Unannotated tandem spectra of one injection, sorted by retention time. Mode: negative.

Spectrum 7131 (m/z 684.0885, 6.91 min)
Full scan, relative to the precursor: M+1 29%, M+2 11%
peak(282.026, 13); peak(300.045, 13); peak(323.030, 26); peak(332.907, 13); peak(360.000, 26); peak(362.011, 13); peak(364.977, 13); peak(378.032, 26); peak(382.999, 39); peak(401.008, 39); peak(401.997, 26); peak(443.988, 26); peak(444.947, 52); peak(462.956, 26); peak(480.971, 39); peak(495.012, 26); peak(568.058, 26); peak(585.051, 39); peak(628.065, 100); peak(630.014, 26); peak(648.031, 82); peak(666.027, 82)

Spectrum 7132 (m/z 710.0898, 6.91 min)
peak(96.968, 11); peak(262.913, 6); peak(282.036, 11); peak(322.939, 11); peak(346.049, 6); peak(355.943, 6); peak(384.985, 17); peak(385.992, 6); peak(401.997, 6); peak(444.942, 6); peak(488.934, 6); peak(513.013, 6); peak(516.980, 6); peak(535.016, 6); peak(537.984, 6); peak(543.147, 6); peak(607.021, 33); peak(614.049, 35); peak(623.172, 11); peak(650.033, 100); peak(666.053, 11); peak(684.056, 17)

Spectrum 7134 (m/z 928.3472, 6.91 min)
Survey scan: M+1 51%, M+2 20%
peak(96.960, 33); peak(239.007, 29); peak(304.114, 29); peak(320.009, 29); peak(362.003, 29); peak(367.257, 29); peak(443.117, 29); peak(487.105, 29); peak(505.737, 29); peak(521.929, 29); peak(565.131, 33); peak(606.073, 100); peak(607.077, 67); peak(665.991, 33); peak(723.995, 33); peak(725.012, 33); peak(758.317, 29); peak(768.237, 33); peak(844.973, 33); peak(848.220, 33); peak(884.214, 33); peak(925.486, 33)

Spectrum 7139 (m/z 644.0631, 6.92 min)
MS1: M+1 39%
peak(98.960, 29); peak(110.046, 29); peak(152.035, 29); peak(157.017, 29); peak(176.005, 29); peak(182.002, 29); peak(187.073, 29); peak(249.050, 33); peak(254.128, 29); peak(276.000, 33); peak(282.031, 33); peak(297.916, 29); peak(300.050, 29); peak(417.958, 67); peak(440.945, 33); peak(459.961, 33); peak(510.959, 33); peak(528.980, 67); peak(531.997, 33); peak(556.236, 33); peak(565.000, 33); peak(601.015, 100)

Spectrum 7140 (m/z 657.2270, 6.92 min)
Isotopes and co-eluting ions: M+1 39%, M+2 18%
peak(110.986, 12); peak(243.013, 14); peak(272.073, 14); peak(365.079, 14); peak(463.159, 14); peak(479.117, 14); peak(480.176, 14); peak(481.134, 14); peak(485.128, 14); peak(485.304, 14); peak(499.226, 12); peak(503.165, 12); peak(508.135, 12); peak(526.104, 14); peak(533.200, 70); peak(577.242, 100); peak(595.361, 14); peak(613.220, 14); peak(626.234, 14); peak(630.221, 14); peak(644.027, 42); peak(655.122, 14)

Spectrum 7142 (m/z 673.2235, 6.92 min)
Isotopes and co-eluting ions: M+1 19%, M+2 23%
peak(72.995, 10); peak(272.090, 10); peak(273.025, 10); peak(287.106, 10); peak(290.097, 10); peak(300.968, 10); peak(311.049, 10); peak(492.850, 10); peak(499.310, 11); peak(501.127, 11); peak(503.139, 10); peak(513.146, 10); peak(514.191, 10); peak(517.079, 10); peak(549.186, 23); peak(583.308, 11); peak(593.230, 100); peak(629.170, 11); peak(641.127, 11); peak(655.194, 11); peak(663.157, 34); peak(663.266, 11)

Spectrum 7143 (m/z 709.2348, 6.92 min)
peak(139.027, 21); peak(186.080, 21); peak(203.990, 21); peak(212.118, 21); peak(224.066, 21); peak(227.015, 21); peak(235.063, 21); peak(259.094, 21); peak(262.965, 21); peak(305.999, 21); peak(311.049, 21); peak(320.008, 21); peak(549.123, 25); peak(593.213, 25); peak(613.053, 50); peak(622.158, 75); peak(629.216, 25); peak(665.196, 25); peak(671.081, 25); peak(673.194, 100); peak(706.940, 25); peak(707.045, 25)

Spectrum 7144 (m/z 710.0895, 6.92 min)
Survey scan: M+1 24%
peak(96.958, 4); peak(262.906, 4); peak(272.955, 4); peak(282.035, 4); peak(322.931, 4); peak(362.005, 9); peak(363.957, 4); peak(384.993, 18); peak(424.969, 9); peak(470.942, 4); peak(488.955, 4); peak(516.009, 4); peak(516.996, 4); peak(523.998, 4); peak(535.005, 4); peak(537.997, 4); peak(550.105, 4); peak(607.048, 13); peak(614.045, 31); peak(622.168, 9); peak(623.185, 9); peak(650.032, 100)

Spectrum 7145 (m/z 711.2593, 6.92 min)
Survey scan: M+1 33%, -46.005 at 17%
peak(125.978, 12); peak(143.994, 12); peak(174.036, 12); peak(175.026, 12); peak(205.071, 12); peak(218.014, 12); peak(255.031, 12); peak(341.107, 14); peak(386.085, 28); peak(469.081, 28); peak(539.164, 14); peak(606.097, 14); peak(608.053, 14); peak(614.052, 28); peak(615.069, 14); peak(622.147, 14); peak(624.154, 14); peak(650.043, 70); peak(651.025, 100); peak(667.242, 14); peak(693.042, 14); peak(709.000, 14)

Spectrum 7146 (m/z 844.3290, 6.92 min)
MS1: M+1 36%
peak(87.019, 7); peak(96.960, 6); peak(98.057, 6); peak(113.027, 6); peak(129.020, 6); peak(157.016, 7); peak(158.930, 6); peak(175.031, 7); peak(292.107, 27); peak(473.119, 7); peak(491.142, 13); peak(551.193, 13); peak(567.391, 7); peak(569.177, 100); peak(628.032, 7); peak(654.231, 7); peak(672.192, 7); peak(680.209, 20); peak(710.974, 7); peak(711.225, 54); peak(764.296, 7); peak(841.655, 7)

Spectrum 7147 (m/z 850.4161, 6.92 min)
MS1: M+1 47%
peak(87.013, 7); peak(339.096, 16); peak(448.208, 7); peak(453.211, 7); peak(460.175, 7); peak(479.129, 8); peak(510.158, 8); peak(569.163, 16); peak(621.117, 7); peak(629.237, 7); peak(636.208, 7); peak(653.512, 7); peak(665.207, 7); peak(680.183, 7); peak(682.586, 7); peak(691.375, 7); peak(721.300, 8); peak(738.235, 16); peak(754.205, 8); peak(832.353, 16); peak(833.322, 8); peak(844.299, 100)

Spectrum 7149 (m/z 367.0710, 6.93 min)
peak(44.997, 16); peak(59.022, 16); peak(71.016, 33); peak(72.997, 33); peak(75.013, 16); peak(83.014, 33); peak(85.030, 100); peak(87.011, 49); peak(88.016, 16); peak(95.010, 16); peak(96.956, 16); peak(101.027, 49); peak(102.030, 16); peak(103.004, 16); peak(113.025, 65); peak(115.003, 33); peak(129.020, 33); peak(175.027, 49); peak(177.043, 33); peak(191.018, 49); peak(193.039, 49); peak(195.064, 33)

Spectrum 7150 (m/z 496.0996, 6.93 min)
peak(78.956, 80); peak(158.928, 20); peak(229.959, 40); peak(257.980, 40); peak(259.030, 20); peak(274.976, 20); peak(275.989, 40); peak(282.038, 20); peak(289.999, 20); peak(300.040, 100); peak(301.974, 40); peak(304.080, 20); peak(306.075, 20); peak(319.988, 60); peak(333.979, 20); peak(343.971, 20); peak(361.968, 20); peak(373.977, 20); peak(380.015, 80); peak(421.999, 20); peak(451.051, 60); peak(479.034, 80)

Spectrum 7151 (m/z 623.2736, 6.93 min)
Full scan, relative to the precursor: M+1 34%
peak(78.959, 5); peak(87.014, 9); peak(96.956, 5); peak(115.003, 14); peak(118.049, 5); peak(144.061, 9); peak(145.066, 5); peak(171.007, 18); peak(215.067, 9); peak(233.072, 100); peak(244.081, 9); peak(319.154, 5); peak(363.970, 5); peak(380.001, 5); peak(381.018, 5); peak(401.968, 5); peak(407.163, 18); peak(451.104, 5); peak(496.056, 5); peak(535.174, 5); peak(561.109, 5); peak(605.222, 9)

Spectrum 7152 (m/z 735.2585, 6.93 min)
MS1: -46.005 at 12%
peak(103.006, 11); peak(113.030, 26); peak(133.011, 26); peak(171.009, 26); peak(175.022, 39); peak(233.079, 26); peak(291.106, 13); peak(325.188, 11); peak(338.049, 11); peak(373.148, 13); peak(545.169, 100); peak(547.192, 11); peak(560.257, 11); peak(561.399, 11); peak(562.491, 11); peak(563.198, 26); peak(581.216, 11); peak(582.158, 11); peak(606.065, 13); peak(607.138, 11); peak(623.227, 13); peak(691.205, 13)

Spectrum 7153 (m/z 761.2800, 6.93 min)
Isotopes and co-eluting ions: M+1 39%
peak(96.957, 100); peak(175.026, 43); peak(188.087, 43); peak(205.001, 43); peak(219.053, 43); peak(249.185, 43); peak(273.022, 43); peak(274.136, 43); peak(282.028, 43); peak(291.111, 43); peak(304.099, 43); peak(309.179, 50); peak(321.015, 43); peak(545.169, 50); peak(581.104, 50); peak(628.036, 50); peak(681.159, 50); peak(681.283, 100); peak(717.271, 50); peak(735.207, 50); peak(744.250, 50); peak(758.870, 50)

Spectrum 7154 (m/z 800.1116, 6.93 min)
peak(75.955, 17); peak(171.009, 17); peak(254.074, 17); peak(257.037, 17); peak(265.148, 17); peak(282.038, 17); peak(285.131, 17); peak(298.018, 17); peak(309.184, 20); peak(357.062, 17); peak(362.011, 17); peak(374.170, 17); peak(445.092, 17); peak(455.098, 17); peak(468.080, 17); peak(606.065, 80); peak(628.057, 100); peak(702.232, 20); peak(739.916, 20); peak(756.174, 20); peak(760.776, 20); peak(761.245, 40)

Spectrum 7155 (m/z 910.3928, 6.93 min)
peak(72.991, 15); peak(141.013, 15); peak(216.049, 17); peak(296.782, 15); peak(307.003, 15); peak(325.079, 15); peak(363.073, 15); peak(369.974, 15); peak(392.112, 15); peak(421.139, 17); peak(425.157, 15); peak(440.237, 15); peak(458.062, 17); peak(480.034, 15); peak(506.192, 17); peak(512.084, 15); peak(606.069, 17); peak(628.075, 17); peak(638.198, 15); peak(738.255, 100); peak(866.257, 17); peak(892.259, 17)

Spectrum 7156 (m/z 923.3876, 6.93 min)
peak(99.010, 43); peak(154.045, 43); peak(226.019, 43); peak(259.085, 43); peak(357.171, 43); peak(394.070, 43); peak(404.234, 43); peak(428.118, 43); peak(458.065, 43); peak(459.055, 43); peak(487.182, 43); peak(567.234, 43); peak(569.214, 43); peak(589.065, 43); peak(589.276, 43); peak(620.200, 43); peak(628.039, 43); peak(651.025, 43); peak(662.314, 43); peak(665.269, 100); peak(738.277, 50); peak(910.341, 100)

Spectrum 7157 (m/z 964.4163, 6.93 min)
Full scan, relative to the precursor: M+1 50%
peak(176.785, 43); peak(233.029, 43); peak(246.127, 43); peak(274.150, 43); peak(458.049, 43); peak(478.189, 50); peak(516.210, 43); peak(531.303, 43); peak(605.246, 100); peak(607.083, 43); peak(617.173, 43); peak(628.060, 43); peak(632.916, 43); peak(634.257, 43); peak(636.226, 43); peak(680.473, 43); peak(704.073, 43); peak(706.245, 100); peak(744.380, 43); peak(920.349, 50); peak(923.225, 50); peak(923.332, 100)

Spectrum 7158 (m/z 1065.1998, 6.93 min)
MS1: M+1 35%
peak(346.070, 3); peak(348.838, 3); peak(366.043, 3); peak(396.899, 3); peak(403.003, 3); peak(458.065, 3); peak(538.016, 3); peak(604.219, 3); peak(605.222, 3); peak(605.471, 3); peak(605.937, 3); peak(606.065, 100); peak(606.276, 3); peak(606.495, 3); peak(607.059, 3); peak(608.580, 3); peak(706.260, 3); peak(862.060, 6); peak(961.370, 3); peak(964.366, 67); peak(965.326, 3); peak(1061.766, 3)

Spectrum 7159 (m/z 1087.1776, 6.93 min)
peak(298.028, 4); peak(333.042, 4); peak(427.086, 4); peak(458.046, 5); peak(541.984, 5); peak(559.981, 5); peak(571.207, 4); peak(577.985, 4); peak(606.076, 100); peak(606.245, 4); peak(607.083, 5); peak(610.248, 4); peak(614.153, 4); peak(623.006, 4); peak(629.054, 4); peak(634.526, 4); peak(753.047, 10); peak(862.047, 5); peak(884.042, 15); peak(1065.143, 10); peak(1065.345, 5); peak(1069.101, 5)

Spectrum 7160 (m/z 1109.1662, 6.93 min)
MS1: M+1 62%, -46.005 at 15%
peak(177.084, 17); peak(208.026, 17); peak(298.016, 17); peak(393.156, 17); peak(458.056, 20); peak(516.146, 17); peak(606.076, 100); peak(607.069, 17); peak(627.631, 17); peak(628.032, 17); peak(650.018, 17); peak(753.047, 20); peak(775.009, 20); peak(858.313, 20); peak(859.281, 20); peak(871.078, 20); peak(872.240, 17); peak(905.996, 40); peak(933.025, 20); peak(984.064, 40); peak(1087.073, 60); peak(1087.429, 20)

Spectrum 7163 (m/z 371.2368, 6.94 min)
peak(55.019, 29); peak(57.001, 29); peak(59.016, 100); peak(61.990, 33); peak(73.026, 29); peak(80.961, 29); peak(82.030, 29); peak(83.046, 33); peak(89.026, 29); peak(96.961, 100); peak(127.041, 33); peak(178.890, 33); peak(181.052, 33); peak(193.030, 33); peak(223.026, 67); peak(240.119, 33); peak(243.173, 67); peak(248.961, 33); peak(309.184, 33); peak(327.183, 33); peak(353.201, 67); peak(354.192, 33)

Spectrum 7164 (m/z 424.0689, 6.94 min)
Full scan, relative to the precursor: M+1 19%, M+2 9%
peak(42.000, 25); peak(74.022, 50); peak(78.960, 75); peak(88.987, 50); peak(96.009, 25); peak(96.956, 50); peak(100.010, 25); peak(105.989, 25); peak(128.033, 25); peak(155.076, 25); peak(156.012, 25); peak(157.017, 25); peak(165.076, 50); peak(166.029, 25); peak(168.030, 25); peak(175.026, 25); peak(209.055, 75); peak(225.058, 50); peak(253.051, 100); peak(271.052, 75); peak(303.032, 50); peak(306.083, 50)

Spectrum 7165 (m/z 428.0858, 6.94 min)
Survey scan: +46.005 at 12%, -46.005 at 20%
peak(78.960, 12); peak(79.962, 12); peak(80.964, 12); peak(91.055, 24); peak(94.028, 37); peak(96.970, 24); peak(101.023, 12); peak(106.977, 37); peak(113.028, 12); peak(124.008, 24); peak(137.069, 24); peak(163.038, 12); peak(171.009, 12); peak(202.016, 49); peak(220.029, 37); peak(235.033, 24); peak(253.040, 24); peak(262.054, 100); peak(264.071, 24); peak(276.075, 24); peak(308.058, 49); peak(309.082, 24)

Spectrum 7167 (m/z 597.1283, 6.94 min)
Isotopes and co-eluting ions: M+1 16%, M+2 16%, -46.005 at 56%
peak(79.956, 5); peak(85.033, 2); peak(87.010, 5); peak(95.012, 2); peak(96.957, 2); peak(113.030, 2); peak(115.007, 7); peak(124.008, 100); peak(125.028, 2); peak(136.000, 5); peak(157.012, 5); peak(166.018, 15); peak(169.054, 5); peak(171.031, 5); peak(181.050, 7); peak(208.028, 22); peak(220.033, 10); peak(259.046, 52); peak(271.052, 7); peak(282.033, 28); peak(333.040, 10); peak(417.028, 10)

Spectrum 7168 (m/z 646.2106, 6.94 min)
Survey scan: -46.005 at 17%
peak(80.918, 29); peak(96.964, 33); peak(175.024, 29); peak(192.913, 29); peak(193.020, 33); peak(194.013, 29); peak(199.114, 29); peak(212.048, 29); peak(212.954, 29); peak(224.999, 29); peak(230.059, 29); peak(238.033, 29); peak(252.098, 29); peak(303.997, 33); peak(311.151, 33); peak(474.022, 33); peak(557.122, 33); peak(566.194, 33); peak(597.076, 100); peak(602.169, 33); peak(628.135, 33); peak(637.215, 33)

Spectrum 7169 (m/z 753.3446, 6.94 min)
peak(88.994, 5); peak(96.958, 4); peak(103.004, 19); peak(144.061, 10); peak(160.057, 4); peak(171.007, 5); peak(176.847, 4); peak(182.993, 4); peak(184.069, 4); peak(188.093, 14); peak(262.054, 4); peak(289.131, 10); peak(315.120, 5); peak(347.108, 4); peak(393.150, 100); peak(437.141, 5); peak(583.369, 5); peak(606.076, 5); peak(615.059, 10); peak(646.168, 5); peak(646.272, 5); peak(655.205, 5)

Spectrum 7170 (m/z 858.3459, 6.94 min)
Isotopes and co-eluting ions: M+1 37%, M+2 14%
peak(96.958, 33); peak(103.001, 29); peak(104.137, 29); peak(127.037, 29); peak(141.066, 29); peak(187.021, 29); peak(207.052, 33); peak(291.080, 33); peak(309.082, 67); peak(325.895, 29); peak(336.955, 29); peak(393.161, 67); peak(410.124, 100); peak(447.152, 67); peak(458.080, 33); peak(465.175, 33); peak(586.173, 33); peak(753.125, 33); peak(753.275, 33); peak(814.228, 33); peak(818.263, 33); peak(840.159, 33)

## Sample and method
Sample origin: Haliotis discus hannai
Acquired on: ABI Sciex 5600 TripleTOF
Sample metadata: acclimation: 30 °C for 62 days; treatment: 31 °C acute heat for 3 hours; material: hepatopancreas; method: negative ion mode, HILIC; chromatography: HILIC; Acquity UPLC BEH Amide (100 x 2.1mm, 1.7µm); heat exposure: group H exposure to 31°C for 3hours
Data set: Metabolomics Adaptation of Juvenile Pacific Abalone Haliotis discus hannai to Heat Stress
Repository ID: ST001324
